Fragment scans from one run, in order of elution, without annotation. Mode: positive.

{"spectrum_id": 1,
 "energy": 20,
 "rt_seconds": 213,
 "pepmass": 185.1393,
 "mass_to_charge": [70.0681, 98.0634, 99.0665, 100.0795, 125.1114, 126.0954, 127.0989, 143.1223],
 "I": [5, 45, 2, 6, 13, 100, 9, 12]}

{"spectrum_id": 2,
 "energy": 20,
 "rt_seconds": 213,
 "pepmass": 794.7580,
 "mass_to_charge": [89.0630, 101.0620, 103.0790, 115.1153, 133.0908, 147.1062, 177.1164, 191.1339, 333.1511],
 "I": [100, 26, 36, 21, 54, 24, 32, 27, 27]}

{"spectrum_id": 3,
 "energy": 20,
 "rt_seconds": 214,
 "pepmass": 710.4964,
 "mass_to_charge": [89.0628, 103.0787, 133.0907, 147.1063, 177.1174, 191.1319],
 "I": [100, 58, 56, 46, 33, 24]}

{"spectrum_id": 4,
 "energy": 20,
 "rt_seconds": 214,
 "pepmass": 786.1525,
 "mass_to_charge": [89.0629, 103.0790, 115.1143, 133.0903, 147.1058, 177.1170, 191.1327],
 "I": [100, 47, 25, 58, 54, 26, 41]}

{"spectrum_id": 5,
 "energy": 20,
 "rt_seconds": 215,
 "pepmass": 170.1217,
 "mass_to_charge": [86.0636, 89.0626],
 "I": [45, 100]}

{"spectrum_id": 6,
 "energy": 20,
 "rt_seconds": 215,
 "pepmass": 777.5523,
 "mass_to_charge": [87.0840, 89.0628, 101.0634, 103.0789, 133.0907, 147.1059, 177.1158, 191.1308, 301.1241, 333.1517],
 "I": [27, 100, 23, 52, 47, 42, 28, 25, 26, 27]}

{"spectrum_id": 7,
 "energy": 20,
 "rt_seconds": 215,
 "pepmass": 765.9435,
 "mass_to_charge": [87.0837, 89.0632, 103.0789, 115.1151, 133.0906, 147.1053, 177.1179, 191.1319, 301.1257, 315.1393],
 "I": [24, 100, 57, 19, 65, 43, 26, 22, 24, 23]}

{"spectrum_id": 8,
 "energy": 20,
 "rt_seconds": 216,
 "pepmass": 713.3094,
 "mass_to_charge": [89.0625, 101.0992, 103.0786, 133.0904, 147.1059, 177.1176, 191.1312],
 "I": [100, 21, 53, 65, 35, 25, 22]}

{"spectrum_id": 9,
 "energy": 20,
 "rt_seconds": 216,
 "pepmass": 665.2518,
 "mass_to_charge": [89.0627, 103.0791, 133.0906, 147.1058, 315.1395, 333.1158, 333.1495, 443.1561, 647.2388, 665.2545],
 "I": [55, 35, 47, 27, 78, 28, 39, 41, 32, 100]}

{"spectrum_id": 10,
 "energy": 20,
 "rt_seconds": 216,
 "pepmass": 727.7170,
 "mass_to_charge": [89.0626, 103.0787, 133.0901, 147.1057, 177.1154, 191.1328, 301.1237],
 "I": [100, 55, 56, 42, 33, 29, 62]}

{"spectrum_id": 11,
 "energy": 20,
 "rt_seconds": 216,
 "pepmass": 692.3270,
 "mass_to_charge": [89.0623, 103.0785, 133.0903, 147.1057, 177.1161, 191.1324],
 "I": [100, 59, 68, 50, 20, 22]}

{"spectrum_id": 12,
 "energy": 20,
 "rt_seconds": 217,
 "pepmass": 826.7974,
 "mass_to_charge": [89.0624, 101.0997, 103.0786, 133.0899, 147.1063, 315.1416],
 "I": [100, 33, 64, 66, 57, 39]}

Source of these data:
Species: Homo sapiens
Acquired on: Bruker Impact II QqTOF
Preparation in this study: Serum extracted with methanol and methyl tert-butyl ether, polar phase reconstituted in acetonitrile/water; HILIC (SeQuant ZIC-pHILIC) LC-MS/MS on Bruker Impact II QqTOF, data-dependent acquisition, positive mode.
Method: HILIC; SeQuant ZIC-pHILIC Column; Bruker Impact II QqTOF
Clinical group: decompensated NAFLD-related cirrhosis
Material: serum
Sample: chromatography: HILIC; SeQuant ZIC-pHILIC Column
Dataset: Cirrhosis-related metabolomics study
